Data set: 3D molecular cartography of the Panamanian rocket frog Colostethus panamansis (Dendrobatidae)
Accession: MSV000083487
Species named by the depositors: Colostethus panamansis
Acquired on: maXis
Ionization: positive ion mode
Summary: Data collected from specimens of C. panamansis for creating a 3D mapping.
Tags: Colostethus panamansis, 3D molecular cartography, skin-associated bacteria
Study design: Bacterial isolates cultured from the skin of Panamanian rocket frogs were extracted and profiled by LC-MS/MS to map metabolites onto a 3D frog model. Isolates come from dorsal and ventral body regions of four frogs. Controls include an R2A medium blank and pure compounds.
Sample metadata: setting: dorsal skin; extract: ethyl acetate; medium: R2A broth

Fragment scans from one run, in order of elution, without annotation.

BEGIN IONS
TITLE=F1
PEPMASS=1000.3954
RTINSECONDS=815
167.0691 235
223.0836 259
224.0834 76
225.0661 137
239.1185 116
281.0803 136
282.0734 89
285.0408 196
297.1069 258
298.1151 95
299.0883 702
300.0878 328
303.0485 100
337.1375 173
338.1992 91
341.0485 171
345.0204 71
355.1019 999
356.1024 712
357.1026 318
359.0656 647
360.0619 222
361.0566 98
371.1374 773
372.1459 267
373.1280 284
415.0763 88
429.1300 780
430.1313 284
431.1297 137
432.1254 116
445.1595 260
446.1726 143
503.1566 197
504.1678 120
506.1626 109
END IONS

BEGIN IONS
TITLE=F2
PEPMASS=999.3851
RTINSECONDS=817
149.0584 64
167.0720 96
223.0826 186
224.0908 56
225.0638 133
281.0713 75
283.0782 56
285.0359 106
287.0343 111
297.1092 130
299.0902 363
300.0926 74
301.0882 118
337.1297 53
343.0439 64
355.1054 999
356.1082 306
357.0984 163
358.1025 86
359.0605 241
359.0989 56
360.0663 182
361.0593 85
371.1411 553
372.1400 278
373.1295 248
374.1251 62
429.1328 349
430.1299 171
431.1299 161
445.1486 81
446.1630 102
447.1621 97
503.1584 53
505.1462 51
520.1849 53
END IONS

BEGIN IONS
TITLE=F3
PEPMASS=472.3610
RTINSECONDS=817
109.1138 46
113.0755 43
121.0932 50
140.0872 44
147.1064 42
164.1227 46
181.1511 999
188.0492 55
206.1796 37
207.1698 53
225.1008 37
245.0919 49
267.1559 39
292.2346 39
295.1566 44
320.2084 42
326.2378 88
333.1870 41
338.2006 44
339.1790 38
343.1142 39
370.0635 42
370.2375 56
375.2226 48
376.3815 48
412.2488 43
412.3190 151
413.3167 49
415.3248 38
415.3539 39
424.2960 39
434.2270 52
435.2421 60
436.2326 46
470.3701 41
472.3621 215
END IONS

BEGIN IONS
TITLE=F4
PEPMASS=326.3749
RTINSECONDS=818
95.0835 67
102.1015 51
118.9852 52
134.1201 61
146.1218 51
147.0943 43
155.1296 43
158.0992 91
171.1103 168
173.1112 51
176.0788 42
186.2019 50
190.0910 52
196.0230 43
198.1989 44
199.1429 46
200.1407 40
233.1741 42
237.1237 43
256.2871 778
257.2924 113
280.1855 41
282.2416 42
298.2134 59
326.3765 999
END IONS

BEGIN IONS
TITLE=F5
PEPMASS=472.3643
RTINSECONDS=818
148.0508 41
173.0824 44
181.1517 999
182.1558 96
183.0775 30
183.1556 41
184.0746 67
202.0631 30
207.0296 30
208.1771 30
229.1673 30
256.1627 41
262.2363 34
263.0634 31
274.2041 30
282.8826 31
292.2062 38
306.2927 50
325.1922 29
326.2421 56
327.2473 43
328.1984 30
338.2007 30
348.2432 30
355.2697 41
360.2910 30
379.2721 30
398.2281 33
412.3188 163
413.2695 38
413.3263 46
434.2361 55
435.2488 35
457.4841 31
470.2400 51
472.3701 127
END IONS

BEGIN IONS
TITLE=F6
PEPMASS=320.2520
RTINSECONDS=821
105.0796 20
112.0868 27
123.1586 20
138.0660 226
139.0730 32
140.0840 123
141.0836 31
148.0880 48
152.0861 84
161.1360 19
164.0821 40
165.0847 29
166.0656 283
166.0986 48
167.0676 42
176.0847 50
178.1003 54
180.1252 25
182.0987 60
184.0784 999
185.0818 159
186.0856 29
194.0993 120
201.1224 21
204.1270 57
205.1797 40
206.1374 25
218.1344 34
246.1747 33
246.2424 22
254.1841 18
274.2410 33
275.2447 18
302.2470 36
303.2462 35
320.2553 68
END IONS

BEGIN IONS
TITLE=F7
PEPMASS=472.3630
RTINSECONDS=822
103.0641 27
116.0640 24
118.0040 28
137.0727 24
140.0783 27
153.1566 50
167.0900 24
174.0386 24
181.1509 999
182.1531 209
184.0870 40
188.0498 57
192.1538 30
195.1478 29
209.0986 33
209.1256 29
234.2106 27
250.0892 25
251.1493 24
276.1461 25
278.2314 25
292.2220 26
305.2999 27
333.2157 27
333.2981 25
342.2737 25
370.2272 39
370.2596 25
371.2390 47
373.2464 24
412.3109 35
434.2398 33
444.3763 57
469.2515 33
470.2583 54
472.3649 248
END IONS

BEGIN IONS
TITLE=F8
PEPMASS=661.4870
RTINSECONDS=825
131.0278 21
156.9266 17
160.0613 21
163.0901 17
173.1717 19
178.2295 16
195.0807 17
251.1593 23
257.1406 21
261.2209 31
263.1132 20
278.3107 20
290.2022 18
307.1819 25
318.2752 19
336.2031 18
338.1411 17
339.2036 17
341.1866 21
342.2388 999
343.2421 245
344.2423 18
364.2114 37
365.2302 24
491.4231 18
495.3269 24
525.3672 17
531.5503 17
551.3986 36
572.5011 26
601.5947 24
603.5704 18
608.4412 21
641.3802 17
659.5556 59
659.6812 26
END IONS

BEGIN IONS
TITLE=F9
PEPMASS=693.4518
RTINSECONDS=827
104.9976 32
117.1040 22
133.1142 26
162.1170 29
175.1476 22
179.1187 26
209.1241 24
279.1182 24
281.2768 21
283.1357 22
288.0739 24
299.3157 22
315.2231 30
332.1719 21
349.1708 23
352.2203 317
353.2209 47
354.1631 26
364.2210 999
365.2224 254
366.2169 24
400.1732 21
407.3623 23
427.2900 22
452.4277 21
456.3377 30
469.3310 23
515.3391 24
634.5812 21
635.4612 24
636.5273 26
661.5276 22
690.4520 21
691.3390 33
691.4559 36
691.5750 31
END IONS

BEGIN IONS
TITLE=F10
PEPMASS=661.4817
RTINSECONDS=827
117.9938 55
236.1862 45
245.1513 47
257.9868 57
262.1409 52
277.1659 47
295.1431 47
306.0692 43
322.3125 45
323.1614 57
335.2787 43
339.2302 46
340.2227 51
342.2369 999
343.2033 77
343.2449 299
344.2411 49
364.2176 215
365.2184 51
368.2196 43
400.3181 43
437.2234 48
456.2131 48
472.4800 45
483.2175 67
489.3982 48
495.3231 61
507.2372 51
546.4240 51
551.3760 73
602.5840 92
648.5554 51
658.6094 64
659.5121 67
659.5499 97
659.5752 105
END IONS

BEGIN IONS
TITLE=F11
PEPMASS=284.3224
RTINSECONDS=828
102.0997 220
135.1307 59
136.0989 63
140.0826 88
140.1247 57
153.1638 65
163.1196 84
168.1025 61
200.1265 88
204.1604 60
207.1679 181
210.1190 55
223.0952 64
225.1820 541
231.1620 102
232.1232 75
238.1760 55
240.2185 59
241.1342 80
241.1607 66
244.2134 82
282.2558 62
284.3225 999
END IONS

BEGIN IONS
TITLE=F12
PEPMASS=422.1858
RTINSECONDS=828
118.9526 39
126.1394 38
158.1748 37
158.9913 42
171.1752 55
179.0816 46
195.1212 45
222.1790 40
230.0700 44
234.0329 49
235.1214 38
236.1534 39
253.0584 42
264.1066 40
280.1884 38
282.0545 41
299.2732 42
300.2354 38
329.3059 37
333.1606 36
333.2170 37
337.2596 52
348.3194 39
352.2251 66
353.2157 53
353.8898 40
364.2217 999
365.1933 36
365.2276 260
366.2296 49
378.2661 39
379.3481 108
381.3107 44
407.3326 43
419.4033 82
420.4039 52
END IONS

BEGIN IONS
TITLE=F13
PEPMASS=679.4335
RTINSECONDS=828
101.0821 33
150.1125 23
188.0390 24
225.1789 26
299.0888 31
323.1819 26
338.2022 211
339.2083 53
352.2242 94
353.2310 37
364.2215 999
365.2297 209
366.2281 48
439.2500 34
495.3190 114
504.4652 33
512.3765 22
514.4739 25
541.4122 26
548.4733 29
551.3810 56
552.3885 45
560.5751 33
571.3663 26
591.3506 39
592.3580 32
607.4581 55
608.4444 38
611.0529 26
619.5551 35
663.5156 28
676.4733 96
677.3606 26
677.4838 115
677.5864 23
679.4392 22
END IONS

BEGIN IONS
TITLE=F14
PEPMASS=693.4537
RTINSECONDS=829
130.1700 26
133.0948 27
198.1240 28
199.1840 27
205.1475 27
217.1037 34
255.1547 26
278.0624 24
287.0392 26
287.1706 29
319.7260 25
326.1651 26
338.2348 27
352.2196 275
353.2290 64
354.2021 28
364.2209 999
365.2240 166
375.2476 34
381.3267 28
405.2757 26
407.2152 34
407.3665 27
485.3541 24
547.2111 30
621.4857 26
631.0045 26
631.5801 26
637.1998 25
639.4083 25
649.3138 29
689.5903 26
690.4512 26
691.4009 25
691.5596 54
693.4550 35
END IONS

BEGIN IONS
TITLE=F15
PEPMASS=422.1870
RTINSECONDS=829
135.1078 43
141.0350 33
143.1330 47
149.0250 44
166.1201 39
178.0580 37
185.0275 31
194.0841 36
216.1309 34
234.1387 32
251.1085 32
272.0578 40
283.3069 39
285.2137 34
291.1925 33
294.1028 158
303.1779 37
305.2146 39
307.2040 43
310.0797 38
317.2534 55
321.1845 40
321.3371 33
334.1646 32
338.2799 42
352.2215 80
354.1940 40
364.2221 999
365.2230 247
375.2105 32
376.2566 51
378.2696 54
379.7975 32
405.2567 48
419.2601 42
420.3155 44
END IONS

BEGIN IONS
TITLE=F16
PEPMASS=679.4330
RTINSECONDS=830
145.1120 30
185.0840 31
185.1439 37
237.1859 24
254.1695 24
263.1490 41
305.1626 24
327.3647 31
338.2046 298
339.2071 59
352.2192 62
355.0993 33
363.0103 24
364.2250 999
365.0841 27
365.2276 249
366.2085 31
366.2368 28
385.2401 30
459.5264 24
495.3144 38
496.3232 34
551.3698 83
551.4009 69
565.1251 27
591.3263 56
607.4412 84
622.4581 26
649.4828 25
663.5084 37
675.5008 83
675.6089 29
676.4346 38
676.4999 277
676.6412 29
677.4922 133
END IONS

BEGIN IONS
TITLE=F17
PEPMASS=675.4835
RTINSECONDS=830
117.0989 20
119.0926 33
143.1223 16
178.1824 18
181.1136 16
193.0975 18
227.2224 38
231.1556 16
233.0605 19
267.1440 21
283.2880 25
302.2047 27
303.1895 18
335.1483 18
338.2001 60
356.2537 20
364.2155 157
365.2212 54
379.3427 22
403.2261 18
419.2182 20
444.2407 16
475.4601 17
475.7414 19
502.3822 16
513.5038 18
559.5767 29
615.6475 20
616.6221 19
619.5576 20
655.5948 17
671.6581 16
672.6035 19
673.3495 21
673.6085 22
675.4883 999
END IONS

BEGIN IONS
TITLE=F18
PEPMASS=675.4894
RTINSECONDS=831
111.1008 14
119.0998 31
135.0948 15
138.8416 15
151.0902 16
158.0329 15
160.0593 18
165.1083 25
169.1220 20
197.1338 14
211.1547 17
218.1483 14
227.2293 19
237.2457 14
251.1505 24
255.0301 14
283.2784 17
338.1990 47
339.2138 17
356.2546 15
361.3020 20
364.2194 149
365.1744 21
365.2236 53
402.2346 17
467.2751 17
499.2263 14
541.3950 18
550.6953 16
589.5508 15
615.6451 42
616.6505 16
619.5773 16
655.6362 16
673.3995 17
675.4892 999
END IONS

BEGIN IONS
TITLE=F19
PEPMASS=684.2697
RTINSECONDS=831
167.0724 248
221.1008 89
222.1103 131
225.0694 193
226.0641 92
239.1152 186
241.1196 84
285.0367 178
299.0891 359
303.0551 63
304.0588 68
338.2089 124
339.2150 70
341.0516 219
342.0470 111
343.0417 99
344.9998 62
355.1063 345
356.1048 135
357.0903 72
359.0646 999
360.0641 246
361.0569 91
364.2265 194
365.2247 143
387.0279 65
420.0367 112
429.1323 366
430.1314 136
431.1437 104
559.5729 102
591.3491 77
607.4624 110
681.3430 268
682.3385 173
682.6033 68
END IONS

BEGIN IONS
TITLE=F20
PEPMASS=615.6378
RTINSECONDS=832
116.0821 47
128.0880 53
134.1116 59
137.0765 63
165.0675 57
179.0889 55
181.1387 60
225.1213 45
233.2486 57
251.2056 46
257.2492 46
277.1677 63
294.2315 48
299.2503 55
308.1512 54
320.2604 52
326.2134 55
338.2028 63
341.1758 59
375.2028 50
376.3512 62
387.3288 47
390.3547 47
403.2269 49
415.3135 45
425.2392 49
451.4385 45
471.4832 46
483.2992 70
492.2965 63
559.5770 223
560.5744 55
581.4005 49
595.3333 51
613.5907 90
615.6371 999
END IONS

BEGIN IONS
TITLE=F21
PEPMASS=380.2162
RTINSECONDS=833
99.0575 30
112.0852 44
126.0997 53
139.1111 34
163.0909 34
174.0359 27
178.1058 65
180.1257 24
195.1381 31
200.0556 30
205.0616 28
206.1029 40
211.1711 27
214.1172 25
219.1232 34
234.1421 36
236.1536 67
250.1683 41
265.1799 47
274.0986 34
291.1982 141
292.1990 63
295.2206 44
305.2091 26
306.2478 30
309.2489 25
320.1725 30
322.2054 25
323.1673 50
333.2031 29
334.2651 26
336.2576 263
337.2659 49
347.1466 26
353.3196 28
380.2159 999
END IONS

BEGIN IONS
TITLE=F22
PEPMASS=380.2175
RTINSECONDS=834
112.0837 91
126.0978 27
144.0530 31
149.0700 27
157.1478 57
168.1272 38
178.1369 31
180.1196 29
206.1332 32
207.1128 31
208.1184 26
208.1584 30
225.1766 28
226.2010 30
227.0739 26
233.2552 31
234.1345 94
236.1510 65
249.1707 26
250.1788 42
263.1733 41
279.1987 70
291.1985 298
293.2079 27
295.1963 30
323.1623 38
324.1936 35
336.2563 194
336.3290 31
338.1956 35
339.2007 28
345.1704 26
360.2369 41
363.2178 27
378.2278 48
380.2181 999
END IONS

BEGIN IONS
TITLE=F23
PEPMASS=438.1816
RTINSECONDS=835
101.0798 49
125.0335 39
128.0707 66
131.0202 36
131.0674 44
135.1335 64
138.1477 55
144.1567 48
155.0991 43
171.0341 49
172.9908 39
175.0526 53
181.1441 57
182.2049 37
206.1346 37
210.0668 40
246.2568 57
263.1245 67
269.2602 43
289.1990 40
301.1765 43
323.1529 117
333.2760 37
336.1851 66
338.1965 39
349.2428 56
349.3059 50
351.2618 42
358.2698 45
368.2306 39
377.1854 35
380.2156 999
381.2202 174
381.3231 42
435.2805 36
436.2898 42
END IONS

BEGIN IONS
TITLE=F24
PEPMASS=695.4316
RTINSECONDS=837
175.1475 52
199.1289 62
233.1145 67
243.3043 63
265.1608 56
283.2915 65
285.1905 59
287.1883 66
293.1788 54
322.1318 61
327.2616 66
338.2000 537
339.2080 66
351.0408 52
351.1466 68
351.2880 60
353.2197 68
357.2255 61
362.3152 65
364.2222 700
365.2256 72
370.3137 63
380.1748 75
380.2201 999
381.2284 185
415.1730 73
439.2999 66
479.3147 56
523.4623 59
559.5904 79
564.2086 76
592.5046 63
669.9798 56
692.5367 92
692.7765 67
693.5504 63
END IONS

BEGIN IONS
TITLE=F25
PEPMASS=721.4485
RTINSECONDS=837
123.0597 35
147.0136 42
195.1200 62
221.1126 30
234.0993 32
239.0317 37
239.1100 31
287.1581 31
296.9711 34
305.2786 31
317.2327 30
323.1638 31
336.1856 54
338.2060 178
350.2087 31
355.1030 32
356.2268 41
364.2221 999
365.2268 263
378.2358 33
380.2167 524
381.2189 84
382.2277 35
404.2336 34
409.2645 36
410.2489 50
451.0586 91
488.3982 30
493.2740 41
544.2744 32
584.4899 39
659.5413 31
669.4971 31
699.1842 36
703.5860 31
719.5987 40
END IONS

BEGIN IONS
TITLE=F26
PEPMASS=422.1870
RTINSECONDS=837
95.0871 43
123.0509 43
153.1179 32
160.0482 38
165.1276 31
221.1053 31
239.0314 37
253.1170 31
279.1501 32
287.0149 31
294.1035 61
296.2794 31
352.2122 75
352.2736 42
358.3755 44
360.2276 41
360.3578 50
361.3605 34
364.2216 999
365.2255 218
367.2240 33
367.7256 35
382.3078 33
419.4173 52
420.3867 33
END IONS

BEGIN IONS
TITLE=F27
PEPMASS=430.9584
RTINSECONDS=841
109.1163 33
140.0876 45
142.9489 40
148.0190 28
158.9842 118
165.0058 34
174.1038 30
203.1266 31
215.0480 32
222.1760 27
226.9731 156
270.0519 58
277.2405 29
295.1440 26
297.0636 23
308.3691 28
350.1817 26
357.2231 31
364.2210 999
365.1873 23
365.2248 139
366.2363 23
372.2201 29
373.2816 25
375.2593 33
405.2191 23
428.2740 44
428.3813 50
428.4623 25
429.2784 81
429.3521 67
END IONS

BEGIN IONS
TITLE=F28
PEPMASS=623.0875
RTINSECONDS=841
134.0002 84
141.0546 82
160.0521 124
183.9677 89
208.9749 97
212.9401 84
216.9377 192
245.0982 118
254.9473 82
269.0209 84
287.9700 232
291.9701 96
309.9797 119
331.2188 120
332.8788 87
333.9769 129
364.2255 177
368.2200 94
380.2167 145
394.0176 184
456.0369 119
458.0367 87
476.0397 241
477.0497 102
478.0370 287
520.4296 91
540.0563 913
541.0572 96
558.0761 289
589.3827 84
620.4133 92
620.4730 82
620.5627 113
621.4138 200
621.4739 91
623.0948 999
END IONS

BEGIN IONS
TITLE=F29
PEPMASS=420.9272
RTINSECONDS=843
147.0154 141
158.9782 575
163.0621 114
175.0472 93
178.1505 79
193.1003 91
205.1051 72
216.9431 363
217.0986 81
218.9453 186
219.0535 96
219.1094 69
226.9734 130
241.0787 76
245.1595 72
294.1005 135
309.1678 75
313.2796 77
319.1354 111
323.1926 79
336.2673 107
352.1800 87
352.2164 215
353.2977 85
354.2001 300
355.1711 82
362.1919 68
364.2242 999
365.1927 121
365.2435 170
366.2499 109
393.8979 97
394.2200 74
403.3146 93
404.3539 97
419.2576 84
END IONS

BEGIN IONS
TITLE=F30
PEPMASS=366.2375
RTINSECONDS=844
95.0225 21
121.0742 16
123.0987 19
131.0178 14
137.0692 15
141.0322 21
162.1086 18
165.0283 16
173.0756 17
180.0789 21
181.0669 17
181.1073 21
209.0989 17
247.0857 15
278.1720 18
279.1505 15
290.1736 16
307.1866 21
310.1683 18
319.2677 26
322.1653 15
322.1997 18
348.2201 18
364.2236 213
364.3914 26
366.2378 999
END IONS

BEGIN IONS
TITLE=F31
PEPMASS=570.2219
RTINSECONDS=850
158.9798 554
159.9837 45
161.0395 38
164.0890 44
203.0646 36
226.9771 488
227.9731 82
237.1319 29
254.2728 30
282.3171 31
284.3057 29
298.0522 32
301.1915 32
317.2556 79
364.2117 49
364.2299 67
366.2383 999
367.2430 328
380.2350 29
403.2912 44
404.2981 28
446.3926 27
457.3617 27
477.2490 34
491.2644 46
507.3387 54
565.4374 31
567.5055 44
567.6202 34
END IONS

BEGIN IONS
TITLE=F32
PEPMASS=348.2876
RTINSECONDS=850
98.0691 66
107.0955 69
112.0876 56
121.0780 62
121.1181 38
122.0697 103
124.0832 31
138.0663 260
140.0843 333
147.0893 54
152.0864 206
156.0922 30
164.1009 35
166.0665 299
174.1053 36
176.0868 107
178.1046 124
178.1411 37
182.0973 121
184.0788 999
185.0800 124
189.1948 30
194.1010 87
195.1055 43
204.1236 72
206.1367 42
216.2056 31
220.1500 30
250.2993 30
302.2102 30
302.2772 56
304.2885 47
305.1514 35
330.2747 149
331.2737 32
348.2867 186
END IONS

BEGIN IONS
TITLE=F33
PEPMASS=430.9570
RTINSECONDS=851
137.0864 31
158.9807 579
182.9066 22
187.0918 27
210.0252 22
226.9717 341
249.0663 22
252.0768 22
268.3118 24
290.1655 28
295.1061 34
312.3613 27
364.2243 92
365.2334 55
366.2365 999
373.2040 25
375.2729 25
387.3091 24
388.2318 35
392.2519 22
392.3028 21
392.3531 32
414.3319 29
END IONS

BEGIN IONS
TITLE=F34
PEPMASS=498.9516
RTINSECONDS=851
152.0686 30
158.9787 987
159.9857 54
176.9952 40
197.1705 42
226.9740 982
227.9764 65
228.1352 42
237.1230 29
244.9754 40
310.9925 47
362.3055 29
364.2133 62
366.2377 999
367.2144 29
367.2344 51
408.1765 31
415.3440 30
429.3385 28
433.3239 28
440.3545 63
473.2214 28
END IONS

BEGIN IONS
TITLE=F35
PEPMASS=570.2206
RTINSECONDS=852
121.0181 36
133.0004 37
158.9797 869
161.0365 27
194.1575 25
226.9734 999
227.9735 91
242.9522 27
297.0330 26
297.3203 32
301.2331 29
307.1361 27
332.2802 25
349.0437 30
362.9595 44
364.2208 75
366.2346 917
367.2378 191
375.2642 25
398.2984 29
405.1855 25
414.1862 25
414.3354 26
415.3459 59
433.0610 25
437.2254 46
440.3257 46
471.2668 25
483.3932 26
511.4322 27
567.4939 56
END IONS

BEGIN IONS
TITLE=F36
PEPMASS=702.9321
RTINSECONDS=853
158.9795 276
159.9854 26
216.9447 11
226.9740 999
227.9775 28
251.0520 11
294.9673 39
362.9626 140
363.9704 14
364.2190 31
366.2367 86
367.2374 21
414.3272 11
430.9553 63
END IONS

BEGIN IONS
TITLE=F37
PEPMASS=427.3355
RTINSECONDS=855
107.0963 73
112.0855 75
126.1045 81
156.0776 73
158.9784 78
163.0971 113
166.1063 134
180.1217 77
212.1521 125
220.1555 157
238.1603 100
250.1726 91
268.2594 72
279.1923 243
280.1917 229
283.2318 93
298.1963 688
299.2033 111
300.2046 176
311.3289 71
318.2488 79
324.3547 92
325.2407 121
336.2619 374
337.2458 107
337.2655 124
364.2605 93
368.2998 73
380.2508 81
380.2901 117
381.2592 73
381.3241 999
382.2705 672
383.2714 114
409.3166 105
425.3287 103
END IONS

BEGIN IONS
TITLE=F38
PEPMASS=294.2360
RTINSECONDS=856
95.0947 81
96.1009 41
98.0672 63
108.1029 47
109.9986 110
112.0845 91
114.0987 53
120.0943 46
122.0727 119
124.0881 150
135.0583 45
136.0905 126
138.0706 50
140.0849 129
141.0868 103
150.0669 85
150.1050 86
152.0865 594
152.1203 50
160.0917 41
164.0873 43
178.1049 399
179.1044 55
179.1552 41
185.0818 47
188.1300 45
197.1730 79
206.1378 80
216.0345 45
230.2149 57
233.1780 53
248.2243 142
249.1864 84
252.1667 45
276.2220 207
294.2354 999
END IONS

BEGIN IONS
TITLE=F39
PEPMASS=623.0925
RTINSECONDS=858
126.0029 51
247.9590 41
269.9593 40
287.9751 50
289.9724 71
331.9819 79
333.9856 68
351.9961 81
352.9838 45
353.9905 53
394.0101 213
395.0120 56
414.0146 141
415.0135 41
416.0173 148
456.0331 256
458.0295 102
476.0412 269
478.0373 443
520.0444 41
540.0582 906
541.0597 150
558.0730 389
559.0751 84
623.0929 999
END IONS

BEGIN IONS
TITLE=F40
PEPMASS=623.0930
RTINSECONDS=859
269.9653 44
287.9808 42
289.9686 96
291.9731 48
309.9753 56
329.9876 60
331.9844 103
350.0019 40
351.9974 102
352.9799 40
353.9886 54
392.0130 55
394.0100 218
396.0075 71
412.0277 49
414.0186 117
416.0094 104
456.0297 164
458.0282 59
476.0400 239
478.0374 397
479.0341 55
494.0546 42
540.0587 984
541.0599 139
558.0727 388
559.0652 40
623.0922 999
END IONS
